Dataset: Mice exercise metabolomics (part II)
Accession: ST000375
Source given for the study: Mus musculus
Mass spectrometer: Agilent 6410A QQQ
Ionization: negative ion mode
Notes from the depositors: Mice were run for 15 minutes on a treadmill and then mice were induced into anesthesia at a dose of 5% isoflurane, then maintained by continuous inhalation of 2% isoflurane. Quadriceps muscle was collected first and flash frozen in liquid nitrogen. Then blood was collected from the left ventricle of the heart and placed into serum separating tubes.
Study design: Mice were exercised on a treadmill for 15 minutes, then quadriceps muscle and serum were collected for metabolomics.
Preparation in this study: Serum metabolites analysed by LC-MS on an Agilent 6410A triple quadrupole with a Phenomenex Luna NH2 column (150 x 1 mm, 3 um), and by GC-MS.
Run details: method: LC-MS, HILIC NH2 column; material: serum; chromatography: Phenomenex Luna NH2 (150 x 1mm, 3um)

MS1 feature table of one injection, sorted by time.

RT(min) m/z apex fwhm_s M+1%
24.43 456.835 1.0e3 84 -
24.43 195.036 8.6e2 16 -
24.43 365.896 7.5e2 13 -
24.46 283.269 1.7e3 84 -
24.46 352.863 1.2e3 39 -
24.46 198.959 1.2e3 28 -
24.46 331.923 1.2e3 43 -
24.46 350.862 8.4e2 37 -
24.48 173.081 7.6e2 11 -
24.51 332.917 1.7e3 15 -
24.51 186.978 1.1e3 35 -
24.51 442.872 9.8e2 30 -
24.53 196.910 1.4e3 25 -
24.53 325.023 1.2e3 28 -
24.55 255.826 1.1e3 24 -
24.55 318.888 9.2e2 16 -
24.56 261.066 1.7e3 11 -
24.56 193.060 1.3e3 10 -
24.56 257.826 1.2e3 10 -
24.56 253.025 9.7e2 24 -
24.58 176.049 2.2e3 74 -
24.58 366.891 1.7e3 128 -
24.58 257.820 1.3e3 7 -
24.60 314.913 2.1e3 10 -
24.60 272.887 1.8e3 12 -
24.60 299.825 1.2e3 33 -
24.60 477.264 7.7e2 9 -
24.61 518.852 1.1e3 85 -
24.63 214.918 2.0e3 183 -
24.63 261.060 1.6e3 14 -
24.63 174.063 9.9e2 51 -
24.63 294.893 9.5e2 16 -
24.63 441.874 8.2e2 13 -
24.63 212.934 7.8e2 18 -
24.65 134.898 7.5e2 52 -
24.68 297.827 1.5e3 88 -
24.68 475.849 8.9e2 9 -
24.71 156.949 1.5e3 27 -
24.71 160.846 1.2e3 27 -
24.71 186.975 1.2e3 12 -
24.71 59.017 9.1e2 33 -
24.73 209.939 2.0e3 16 -
24.73 260.922 1.5e3 18 -
24.73 380.911 1.1e3 101 -
24.73 477.269 8.1e2 18 -
24.75 534.813 1.2e3 41 -
24.75 230.919 1.1e3 20 -
24.75 116.965 9.5e2 13 -
24.75 143.113 9.0e2 51 -
24.76 311.914 2.0e3 50 -
24.76 285.104 1.8e3 23 -
24.76 197.811 1.6e3 22 -
24.76 357.003 8.4e2 11 -
24.78 211.936 8.8e2 9 -
24.80 276.937 1.7e3 4 -
24.80 230.923 7.7e2 9 -
24.81 338.900 1.6e3 17 -
24.81 318.894 9.8e2 19 -
24.83 197.815 1.6e3 8 -
24.83 880.024 1.0e3 232 -
24.85 337.903 2.1e3 48 -
24.85 331.923 1.0e3 14 -
24.85 365.892 8.7e2 53 -
24.86 209.942 1.8e3 8 -
24.86 156.953 1.4e3 6 -
24.88 332.917 1.9e3 12 -
24.88 395.870 1.1e3 17 -
24.88 290.908 1.1e3 67 -
24.88 191.024 8.3e2 58 -
24.90 192.073 7.9e2 24 -
24.91 194.908 1.3e3 6 -
24.91 186.980 1.1e3 7 -
24.91 255.825 1.0e3 12 -
24.91 318.886 8.7e2 9 -
24.91 59.017 8.0e2 9 -
24.91 880.016 7.4e2 6 -
24.96 176.049 2.1e3 6 -
24.96 208.073 1.4e3 9 -
24.96 196.906 1.3e3 9 -
24.96 156.949 1.3e3 9 -
24.96 160.844 1.1e3 8 -
24.96 171.142 8.4e2 29 -
24.98 272.889 1.4e3 18 -
24.98 289.915 1.1e3 30 -
24.98 162.843 9.9e2 7 -
24.98 880.025 9.9e2 82 -
24.98 339.038 9.8e2 38 -
24.98 121.033 7.7e2 14 -
25.00 197.811 1.5e3 11 -
25.00 276.934 1.4e3 22 -
25.00 439.881 1.0e3 81 -
25.00 299.824 1.0e3 16 -
25.00 253.022 8.6e2 6 -
25.01 177.047 1.1e3 35 -
25.05 397.869 1.3e3 100 -
25.05 578.819 7.8e2 98 45
25.06 313.913 1.6e3 62 -
25.06 208.077 1.5e3 18 -
25.06 257.822 1.3e3 22 -
25.06 211.936 1.1e3 27 -
25.08 249.042 2.1e3 22 -
25.08 332.921 1.9e3 37 -
25.08 325.025 1.5e3 20 -
25.08 260.926 1.4e3 20 -
25.08 160.846 1.3e3 48 -
25.08 162.843 1.3e3 49 -
25.10 198.959 1.2e3 47 -
25.10 248.048 9.9e2 28 -
25.10 143.112 9.3e2 46 -
25.10 230.920 9.3e2 44 -
25.11 414.879 1.2e3 71 -
25.11 880.017 1.1e3 21 -
25.11 116.965 9.9e2 16 -
25.11 263.057 8.9e2 31 -
25.13 195.814 1.3e3 18 -
25.13 456.835 8.6e2 36 -
25.15 442.872 1.1e3 75 -
25.15 59.018 9.4e2 52 -
25.15 475.845 9.2e2 36 -
25.15 173.081 7.5e2 41 -
25.16 331.923 1.2e3 13 -
25.16 233.047 9.4e2 10 -
25.18 174.064 9.8e2 54 -
25.18 534.812 9.8e2 97 -
25.21 137.940 7.7e2 31 -
25.25 195.812 1.4e3 12 -
25.25 186.978 1.3e3 70 -
25.25 162.844 1.2e3 46 -
25.26 440.879 1.5e3 6 -
25.26 274.885 1.1e3 17 -
25.28 156.950 1.6e3 43 -
25.30 253.024 9.4e2 24 -
25.30 315.908 7.9e2 25 -
25.31 285.101 1.9e3 23 -
25.31 299.826 1.1e3 15 -
25.33 272.886 1.7e3 13 -
25.33 338.900 1.5e3 31 -
25.33 325.025 1.4e3 29 -
25.35 335.906 2.2e3 42 -
25.36 193.059 1.4e3 52 -
25.36 318.890 9.2e2 23 -
25.36 356.998 8.3e2 25 -
25.36 256.238 7.9e2 15 -
25.38 332.921 1.9e3 29 19
25.40 219.854 1.0e3 22 -
25.40 230.925 7.7e2 9 -
25.41 331.926 1.0e3 5 -
25.43 115.082 7.6e2 14 -
25.45 287.918 1.9e3 12 -
25.45 261.065 1.7e3 9 -
25.45 248.980 1.2e3 9 -
25.45 143.116 8.4e2 17 -
25.46 194.941 1.2e3 6 -
25.46 503.280 1.2e3 113 -
25.48 412.826 8.5e2 11 -
25.48 456.833 7.7e2 9 -
25.50 260.923 1.6e3 13 -
25.50 299.820 1.3e3 7 -
25.50 274.884 1.3e3 16 -
25.50 211.941 7.5e2 9 -
25.51 259.925 2.2e3 54 -
25.51 261.061 2.0e3 51 -
25.51 440.878 2.0e3 31 -
25.51 325.022 1.2e3 8 -
25.51 352.862 1.1e3 39 -
25.53 338.901 1.7e3 70 -
25.55 162.842 1.2e3 17 -
25.55 329.925 1.1e3 23 -
25.55 199.807 8.5e2 12 -
25.55 211.936 8.4e2 14 -
25.56 212.932 8.7e2 11 -
25.56 115.079 7.7e2 9 -
25.58 398.869 8.8e2 16 -
25.58 253.020 8.6e2 10 -
25.60 196.909 1.5e3 38 -
25.61 197.812 1.5e3 46 -
25.61 395.870 1.1e3 39 -
25.63 293.896 8.4e2 20 -
25.63 380.913 8.3e2 27 -
25.65 331.923 1.2e3 34 -
25.65 475.843 7.5e2 23 -
25.66 214.921 1.8e3 13 -
25.66 270.941 7.5e2 8 -
25.68 194.910 1.5e3 31 -
25.68 339.038 9.7e2 17 -
25.68 806.991 9.0e2 194 -
25.68 294.892 7.6e2 23 -
25.70 212.937 8.9e2 18 -
25.71 248.976 1.3e3 17 -
25.71 285.052 1.1e3 21 -
25.75 230.926 1.2e3 9 -
25.75 157.129 1.2e3 10 -
25.75 160.850 1.1e3 9 -
25.75 255.831 1.1e3 9 -
25.75 290.911 1.0e3 25 -
25.75 171.145 7.7e2 10 -
25.76 193.061 1.6e3 16 -
25.76 272.890 1.4e3 4 -
25.76 325.022 1.0e3 14 -
25.76 116.968 9.5e2 35 -
25.76 143.116 9.0e2 6 -
25.78 285.105 2.2e3 7 -
25.78 195.819 1.3e3 9 -
25.80 208.080 1.4e3 5 -
25.81 259.930 1.9e3 13 -
25.83 335.910 1.9e3 12 -
25.83 414.884 9.7e2 12 -
25.85 196.910 1.5e3 61 -
25.86 219.850 8.5e2 17 -
25.88 283.267 1.4e3 5 -
25.88 370.869 1.0e3 8 -
25.91 259.926 1.9e3 8 -
25.91 339.039 1.1e3 33 -
25.93 311.911 1.6e3 5 -
25.93 248.975 1.4e3 6 -
25.93 211.937 1.2e3 31 -
25.93 193.057 1.1e3 6 -
25.93 398.868 9.7e2 48 -
25.93 518.853 9.6e2 46 -
25.93 318.888 8.3e2 16 -
25.95 440.875 1.6e3 20 -
25.95 329.929 9.0e2 31 -
25.95 318.893 8.5e2 34 -
25.96 283.269 1.4e3 16 -
25.96 313.916 1.4e3 13 -
25.96 439.879 1.0e3 85 -
25.96 221.848 8.5e2 20 -
25.96 456.831 7.6e2 9 -
25.98 285.104 1.6e3 11 -
25.98 274.885 1.2e3 17 -
25.98 329.923 1.0e3 10 -
25.98 380.908 9.8e2 92 -
25.98 263.061 8.7e2 23 -
26.01 195.818 1.2e3 9 -
26.01 209.071 1.1e3 22 -
26.03 311.915 1.8e3 69 -
26.03 162.845 1.2e3 20 -
26.03 191.025 8.0e2 35 -
26.05 352.859 9.1e2 12 -
26.06 261.059 2.2e3 8 -
26.06 487.285 1.1e3 75 -
26.06 256.242 9.4e2 22 -
26.06 115.079 7.4e2 17 -
26.08 503.284 8.5e2 12 -
26.10 143.110 1.1e3 8 -
26.11 332.920 2.2e3 54 -
26.11 370.872 9.0e2 21 -
26.13 414.880 1.0e3 33 -
26.13 219.850 1.0e3 6 -
26.15 337.903 2.2e3 17 -
26.15 174.064 1.0e3 23 -
26.15 173.081 7.5e2 18 -
26.16 310.911 2.2e3 9 -
26.16 160.849 1.0e3 9 -
26.16 248.050 1.0e3 55 -
26.18 440.880 1.6e3 16 -
26.18 395.872 1.1e3 47 -
26.20 156.951 1.7e3 24 -
26.20 475.849 7.6e2 29 -
26.21 155.951 2.0e3 100 -
26.23 253.026 8.9e2 19 -
26.26 331.922 1.3e3 35 -
26.28 208.080 1.2e3 11 -
26.28 397.872 8.8e2 10 -
26.30 285.105 1.9e3 25 -
26.30 272.889 1.6e3 26 -
26.30 195.816 1.3e3 35 -
26.31 116.968 1.0e3 35 -
26.36 208.075 1.6e3 46 -
26.36 276.936 1.5e3 58 -
26.36 325.024 1.3e3 38 -
26.38 337.903 2.2e3 22 -
26.38 366.890 1.4e3 15 -
26.38 283.269 1.3e3 20 -
26.38 285.054 1.1e3 24 -
26.38 194.938 1.0e3 9 -
26.38 192.074 7.6e2 11 -
26.40 186.978 1.1e3 26 -
26.40 318.889 8.0e2 9 -
26.43 248.048 8.9e2 8 -
26.43 143.112 8.7e2 11 -
26.46 335.906 2.1e3 46 -
26.46 259.926 2.0e3 47 -
26.48 440.876 1.4e3 36 -
26.48 157.128 1.4e3 40 -
26.48 274.886 1.1e3 22 -
26.50 335.909 1.9e3 9 -
26.50 260.924 1.5e3 46 -
26.50 329.928 1.1e3 9 -
26.50 253.026 1.1e3 12 -
26.50 370.875 8.0e2 16 -
26.50 294.894 7.9e2 35 -
26.50 115.081 7.4e2 19 -
26.51 214.918 2.0e3 43 -
26.51 255.829 1.5e3 9 -
26.51 198.959 1.0e3 53 -
26.51 397.870 9.4e2 25 -
26.51 290.911 8.9e2 9 -
26.53 162.842 1.1e3 17 -
26.55 489.281 8.6e2 9 -
26.56 194.910 1.5e3 18 -
26.58 134.899 8.9e2 27 -
26.60 248.977 2.1e3 35 -
26.60 255.825 1.9e3 10 -
26.60 272.890 1.1e3 23 -
26.60 199.810 9.3e2 71 -
26.60 334.153 7.4e2 45 -
26.63 211.938 1.0e3 26 -
26.65 314.915 2.2e3 6 -
26.65 162.846 1.5e3 41 -
26.65 366.898 1.3e3 6 -
26.65 331.929 1.2e3 26 -
26.66 335.913 1.7e3 6 -
26.66 192.079 9.3e2 5 -
26.66 474.850 8.5e2 9 -
26.68 297.832 2.0e3 7 -
26.68 143.116 1.0e3 4 -
26.71 155.954 2.2e3 26 -
26.71 470.267 1.0e3 14 -
26.71 486.259 7.8e2 19 -
26.73 260.926 1.2e3 25 -
26.73 173.083 1.1e3 20 -
26.75 297.828 2.2e3 24 -
26.75 332.922 1.6e3 16 -
26.75 196.911 1.5e3 40 -
26.75 470.261 1.3e3 49 -
26.75 329.928 9.3e2 7 -
26.75 293.898 8.9e2 16 -
26.75 335.805 8.2e2 35 -
26.76 174.066 1.6e3 9 -
26.76 335.908 1.4e3 5 -
26.78 314.912 1.9e3 23 -
26.78 299.827 1.9e3 53 -
26.78 366.893 1.5e3 49 -
26.78 192.075 1.1e3 5 -
26.78 479.274 1.0e3 14 34
26.78 195.038 9.2e2 12 -
26.78 289.105 8.0e2 14 -
26.80 310.908 2.2e3 57 -
26.80 195.818 1.8e3 42 -
26.80 529.295 1.3e3 18 -
26.80 212.937 9.6e2 11 -
26.80 326.037 8.7e2 7 -
26.80 261.131 8.6e2 33 -
26.80 152.947 7.5e2 21 -
26.80 115.082 7.4e2 8 -
26.81 156.952 1.9e3 52 -
26.81 337.906 1.4e3 15 -
26.81 276.940 1.2e3 12 -
26.81 432.268 8.6e2 29 -
26.81 116.972 7.5e2 5 -
26.83 214.922 1.8e3 23 -
26.83 513.301 1.4e3 31 -
26.83 504.285 1.1e3 13 -
26.83 338.905 1.0e3 21 -
26.83 460.237 1.0e3 20 -
26.85 477.273 1.9e3 38 -
26.85 488.288 1.6e3 35 -
26.85 289.915 1.2e3 64 -
26.85 423.282 1.0e3 27 -
26.85 315.260 9.5e2 9 -
26.85 199.812 9.3e2 27 -
26.85 329.931 7.8e2 10 -
26.86 208.079 2.0e3 34 -
26.86 515.288 1.4e3 20 -
26.86 491.280 8.7e2 23 -
26.86 462.276 8.7e2 8 -
26.88 177.050 1.5e3 15 -
26.88 186.982 1.5e3 28 -
26.88 517.284 1.1e3 6 -
26.88 416.276 1.1e3 46 -
26.88 531.294 9.1e2 19 -
26.88 472.253 9.0e2 24 -
26.88 406.255 7.8e2 16 -
26.90 505.279 1.5e3 19 -
26.90 519.279 1.1e3 24 -
26.90 435.283 1.1e3 12 -
26.90 416.271 1.1e3 20 -
26.90 407.284 1.0e3 36 -
26.90 333.806 9.4e2 10 -
26.90 530.323 8.1e2 8 -
26.90 307.009 7.8e2 13 -
26.91 461.281 1.9e3 31 -
26.91 271.166 1.7e3 24 27
26.91 394.983 1.2e3 18 -
26.91 116.967 1.2e3 19 -
26.91 463.277 1.1e3 19 -
26.91 434.295 9.3e2 7 -
26.91 235.120 7.9e2 9 -
26.93 501.271 2.0e3 23 43
26.93 197.815 1.9e3 32 -
26.93 330.979 1.6e3 33 -
26.93 517.279 1.1e3 67 -
26.93 304.173 9.0e2 17 -
26.93 284.272 7.5e2 8 -
26.95 192.077 1.5e3 25 -
26.95 199.177 1.4e3 38 -
26.95 259.824 1.2e3 34 -
26.95 434.301 1.2e3 18 -
26.95 459.313 1.1e3 25 -
